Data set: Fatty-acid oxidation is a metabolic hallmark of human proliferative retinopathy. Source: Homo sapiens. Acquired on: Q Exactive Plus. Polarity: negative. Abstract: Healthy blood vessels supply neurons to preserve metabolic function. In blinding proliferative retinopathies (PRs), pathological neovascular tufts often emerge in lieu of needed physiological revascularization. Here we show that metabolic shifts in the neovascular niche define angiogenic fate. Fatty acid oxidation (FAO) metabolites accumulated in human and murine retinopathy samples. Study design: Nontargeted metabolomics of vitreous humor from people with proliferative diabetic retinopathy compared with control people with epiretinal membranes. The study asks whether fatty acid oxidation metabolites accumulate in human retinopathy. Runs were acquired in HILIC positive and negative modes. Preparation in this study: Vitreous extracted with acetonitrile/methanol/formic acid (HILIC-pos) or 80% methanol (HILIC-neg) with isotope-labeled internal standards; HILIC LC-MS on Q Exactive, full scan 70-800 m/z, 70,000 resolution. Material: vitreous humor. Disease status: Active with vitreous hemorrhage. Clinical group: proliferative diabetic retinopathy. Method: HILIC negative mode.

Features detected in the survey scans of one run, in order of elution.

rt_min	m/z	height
3.14	188.007	4.7e5
3.14	281.249	4.5e5
3.14	298.037	1.8e5
3.14	289.166	5.3e5
3.14	447.271	4.6e5
3.14	662.064	2.5e5
3.15	270.252	1.7e5
3.16	189.011	3.6e5
3.16	79.957	2.6e5
3.16	269.249	7.0e5
3.16	309.171	1.4e5
3.17	467.011	2.0e5
3.17	581.371	1.6e5
3.17	419.239	6.5e5
3.17	385.008	2.5e5
3.17	399.024	2.0e5
3.17	203.002	5.6e5
3.17	236.093	4.6e5
3.17	224.057	4.0e5
3.18	93.035	1.1e6
3.18	173.991	6.9e5
3.18	508.317	2.3e5
3.18	132.067	2.1e5
3.19	254.995	5.8e5
3.19	212.089	1.7e5
3.19	117.152	1.5e5
3.19	331.000	2.2e5
3.19	79.957	2.1e5
3.19	420.243	1.7e5
3.20	212.064	3.8e5
3.20	174.995	5.7e5
3.20	617.349	1.6e5
3.20	381.010	1.6e5
3.20	209.004	9.1e5
3.20	168.078	6.0e5
3.20	250.081	3.7e5
3.20	501.242	3.3e5
3.20	188.104	1.5e5
3.21	192.981	3.6e5
3.21	271.062	2.1e5
3.21	323.221	1.8e5
3.21	241.217	5.9e5
3.21	225.024	5.3e5
3.21	673.030	3.1e5
3.21	583.246	2.4e5
3.21	420.265	2.1e5
3.21	82.003	2.0e5
3.21	339.050	1.8e5
3.21	605.041	1.7e5
3.21	154.947	1.5e5
3.22	373.011	1.1e6
3.22	128.005	3.0e5
3.22	177.047	2.6e5
3.22	188.003	4.4e5
3.22	141.070	3.7e5
3.22	731.037	2.4e5
3.22	506.302	1.7e5
3.22	495.007	1.6e5
3.23	346.019	3.7e5
3.23	235.112	2.6e5
3.23	183.052	1.9e5
3.23	332.084	1.6e5
3.23	245.049	2.0e5
3.23	212.089	1.7e5
3.24	235.017	1.7e5
3.24	154.947	1.6e5
3.24	216.034	1.6e5
3.24	591.026	8.0e5
3.24	309.205	6.7e5
3.24	523.037	3.6e5
3.24	278.154	2.0e5
3.25	619.022	3.1e5
3.26	141.028	5.5e5
3.26	303.005	2.8e5
3.26	246.981	2.3e5
3.26	391.208	1.9e5
3.27	374.014	1.5e5
3.27	263.107	1.5e5
3.27	489.283	1.4e5
3.27	116.972	1.9e5
3.27	635.043	1.8e5
3.27	129.056	1.7e6
3.27	87.009	1.4e5
3.27	222.992	1.3e5
3.28	228.205	4.1e5
3.28	267.091	1.8e5
3.28	212.089	1.6e5
3.28	110.976	2.6e5
3.28	510.025	2.5e5
3.28	164.986	2.2e5
3.28	449.092	2.0e5
3.29	285.086	1.1e6
3.29	455.014	7.5e5
3.29	136.992	3.2e5
3.29	499.328	2.4e5
3.29	328.985	2.2e5
3.29	249.033	2.0e5
3.29	307.068	1.9e5
3.29	305.041	2.4e5
3.29	367.089	2.3e5
3.29	432.265	1.5e5
3.29	242.176	1.4e5
3.30	204.086	3.3e5
3.31	249.977	2.1e5
3.31	293.062	1.9e5
3.31	211.059	1.3e6
3.31	163.983	7.3e5
3.31	471.034	4.5e5
3.31	212.067	2.7e5
3.31	413.004	1.7e5
3.31	232.028	1.6e5
3.32	375.065	2.2e5
3.32	82.030	7.3e5
3.32	223.009	2.3e5
3.33	162.990	6.7e5
3.33	171.027	1.9e5
3.33	119.035	1.4e5
3.33	165.042	1.4e6
3.33	199.171	5.0e5
3.33	331.000	2.1e5
3.33	485.024	1.5e5
3.34	305.040	2.2e5
3.34	203.093	1.8e5
3.34	291.007	1.3e6
3.34	283.264	2.5e5
3.34	701.027	1.7e5
3.34	182.013	1.4e5
3.35	307.028	7.1e5
3.35	114.020	2.7e5
3.35	264.016	2.2e5
3.35	286.105	2.5e5
3.35	406.250	1.7e5
3.35	200.989	1.5e5
3.36	277.028	1.2e6
3.36	481.318	2.0e5
3.36	635.360	1.9e5
3.37	197.043	7.6e5
3.37	305.005	2.8e5
3.37	303.005	2.3e5
3.37	339.050	1.7e5
3.37	442.271	1.4e5
3.37	115.040	1.8e6
3.37	155.002	8.1e5
3.37	634.041	5.9e5
3.37	212.064	4.2e5
3.37	213.074	2.8e5
3.37	649.032	2.2e5
3.38	715.042	1.1e6
3.38	656.999	3.6e5
3.38	143.991	2.6e5
3.38	127.015	2.4e5
3.38	526.346	2.2e5
3.38	177.047	2.1e5
3.38	475.307	1.9e5
3.38	254.961	1.7e5
3.38	359.032	8.2e5
3.38	492.990	4.3e5
3.38	97.066	1.8e5
3.38	159.066	1.8e5
3.39	537.016	6.4e5
3.39	214.082	3.2e5
3.39	389.031	6.2e5
3.39	410.988	4.0e5
3.39	553.037	2.8e5
3.40	171.139	3.4e5
3.40	174.059	2.7e5
3.40	247.003	2.1e5
3.40	203.002	1.6e5
3.40	306.149	1.5e5
3.40	178.087	1.8e5
3.41	141.071	4.3e5
3.41	188.002	1.6e6
3.41	574.995	4.4e5
3.41	212.065	3.8e5
3.41	241.069	1.9e5
3.41	171.103	1.7e5
3.41	82.954	1.7e5
3.41	456.017	1.7e5
3.41	509.022	1.4e6
3.41	212.085	3.6e5
3.41	567.029	3.4e5
3.41	134.028	3.0e5
3.41	739.004	2.3e5
3.41	617.349	2.2e5
3.41	82.003	2.1e5
3.41	381.009	1.9e5
3.42	552.035	9.3e5
3.42	441.034	6.4e5
3.42	101.024	1.9e5
3.42	83.011	1.8e5
3.42	420.265	1.6e5
3.42	467.302	3.2e5
3.42	223.009	2.4e5
3.43	299.006	2.6e5
3.44	486.315	1.9e5
3.44	216.031	3.0e5
3.45	174.088	1.4e6
3.45	166.018	9.8e5
3.45	435.276	2.0e5
3.45	463.013	2.0e5
3.45	173.046	1.9e5
3.45	551.359	1.9e5
3.45	205.054	1.8e5
3.45	467.012	1.5e5
3.45	599.381	1.4e5
3.45	495.007	1.4e5
3.45	256.092	1.2e6
3.45	157.123	9.9e5
3.45	156.996	7.8e5
3.45	502.101	1.5e5
3.45	131.083	1.2e6
3.45	260.023	1.0e6
3.45	338.095	3.7e5
3.45	321.196	1.5e5
3.46	141.028	5.2e5
3.46	212.064	3.8e5
3.46	138.020	1.5e5
3.47	420.098	2.5e5
3.47	144.024	2.0e5
3.47	136.991	1.7e5
3.47	215.054	3.1e5
3.47	391.238	1.6e5
3.49	442.271	1.9e5
3.49	638.086	1.6e5
3.49	267.091	1.8e5
3.49	303.005	1.7e5
3.50	249.047	1.3e6
3.50	141.029	3.4e5
3.50	489.284	1.8e5
3.50	239.127	1.7e5
3.50	377.056	1.7e5
3.50	312.016	4.9e5
3.50	477.120	4.7e5
3.50	228.062	2.1e5
3.50	450.108	1.5e5
3.50	295.052	1.4e5
3.51	555.079	1.6e6
3.51	167.044	1.2e6
3.51	413.053	1.1e6
3.51	637.083	7.0e5
3.51	364.060	6.0e5
3.51	395.116	5.7e5
3.51	146.059	4.4e5
3.51	559.124	3.9e5
3.51	109.041	3.5e5
3.51	101.072	2.9e5
3.51	528.066	2.6e5
3.51	333.998	2.3e5
3.51	368.105	1.6e5
3.51	313.113	1.6e6
3.51	331.050	1.1e6
3.51	213.049	6.3e5
3.51	122.022	3.2e5
3.51	641.128	2.6e5
3.51	139.979	2.5e5
3.51	83.050	1.5e5
3.52	251.995	6.9e5
3.52	194.997	6.3e5
3.52	212.065	3.8e5
3.52	259.091	2.1e5
3.52	417.098	1.7e5
3.52	128.035	1.3e6
3.52	147.066	5.7e5
3.52	74.025	5.7e5
3.52	446.064	4.8e5
3.52	125.036	1.8e5
3.52	282.057	6.8e5
3.52	150.056	5.5e5
3.52	201.058	4.7e5
3.52	212.084	3.6e5
3.52	128.055	2.9e5
3.52	186.039	1.8e5
3.52	659.064	1.6e5
3.52	121.030	1.5e5
3.53	286.102	8.3e5
3.53	577.060	3.4e5
3.53	719.087	2.6e5
3.53	556.082	2.3e5
3.53	143.108	2.0e5
3.53	495.056	5.7e5
3.53	145.056	3.1e5
3.53	227.053	2.2e5
3.53	416.270	1.9e5
3.53	476.339	1.5e5
3.54	145.067	3.0e5
3.54	209.073	1.7e5
3.55	116.043	2.0e5
3.55	141.026	1.1e6
3.55	197.043	9.0e5
3.55	142.023	4.5e5
3.55	212.084	3.8e5
3.56	188.986	6.5e5
3.56	486.315	2.5e5
3.56	71.050	1.5e5
3.57	199.059	1.7e6
3.57	526.346	2.9e5
3.57	431.016	1.9e5
3.57	203.029	1.5e5
3.57	230.039	1.5e5
3.57	195.058	1.5e5
3.57	567.355	1.4e5
3.58	195.025	3.9e5
3.58	103.004	1.7e5
3.58	612.067	1.5e5
3.59	131.071	4.2e5
3.59	145.051	3.7e5
3.59	448.058	3.7e5
3.59	196.029	1.9e5
3.59	87.009	1.6e5
3.59	126.905	1.3e6
3.59	206.011	8.1e5
3.59	414.255	2.2e5
3.59	530.060	2.1e5
3.59	232.017	1.8e5
3.59	200.062	1.6e5
3.59	508.079	1.6e5
3.59	727.364	1.4e5
3.60	283.264	2.3e5
3.60	281.062	2.1e5
3.60	349.013	1.9e5
3.60	344.073	5.4e5
3.60	366.055	5.1e5
3.60	185.007	3.5e5
3.60	426.076	3.1e5
3.60	553.037	2.0e5
3.60	567.028	2.0e5
3.60	136.991	1.9e5
3.60	139.985	1.7e5
3.61	284.052	7.3e5
3.61	177.047	2.1e5
3.61	485.025	1.6e5
3.61	126.003	2.1e5
3.61	649.033	1.8e5
3.61	202.033	1.5e5
3.62	202.049	3.5e5
3.62	329.127	1.7e5
3.62	75.009	1.6e5
3.62	320.034	1.5e5
3.62	160.911	2.6e5
3.62	184.098	2.3e5
3.62	469.288	1.3e5
3.62	428.023	3.5e5
3.62	178.087	1.8e5
3.62	467.011	1.8e5
3.63	143.991	1.1e6
3.63	141.069	3.4e5
3.63	673.030	2.3e5
3.63	264.016	2.1e5
3.63	179.056	1.7e5
3.63	99.009	1.5e5
3.63	114.056	1.3e5
3.63	156.028	6.7e5
3.63	140.964	3.6e5
3.63	184.062	2.4e5
3.63	506.301	1.9e5
3.63	731.037	1.7e5
3.63	188.018	1.7e5
3.64	128.035	1.5e5
3.64	140.910	1.3e5
3.64	188.002	1.1e6
3.64	276.001	4.9e5
3.64	141.000	2.4e5
3.64	161.046	1.9e5
3.64	463.012	1.8e5
3.65	508.317	2.8e5
3.65	86.000	1.4e5
3.65	292.011	1.4e5
3.65	214.079	2.2e5
3.66	115.076	2.9e5
3.66	554.372	2.1e5
3.66	140.988	1.5e5
3.66	119.035	1.4e5
3.66	619.022	1.9e5
3.66	475.307	1.5e5
3.66	656.999	2.9e5
3.66	169.017	2.8e5
3.66	510.025	2.2e5
3.66	551.359	2.1e5
3.67	299.006	3.0e5
3.67	635.360	2.6e5
3.68	124.991	1.7e6
3.68	349.050	1.8e5
3.68	141.028	5.5e5
3.68	574.995	3.5e5
3.68	129.019	2.8e5
3.68	212.089	1.7e5
3.68	339.050	1.5e5
3.69	492.990	3.6e5
3.69	212.064	3.5e5
3.69	233.010	1.8e5
3.69	739.003	1.5e5
3.69	143.035	4.7e5
3.69	253.021	1.7e5
3.69	317.021	2.3e5
3.69	131.083	1.9e5
3.69	285.047	1.9e5
3.69	263.107	1.4e5
3.70	222.992	3.9e5
3.70	212.086	3.8e5
3.71	151.007	3.1e5
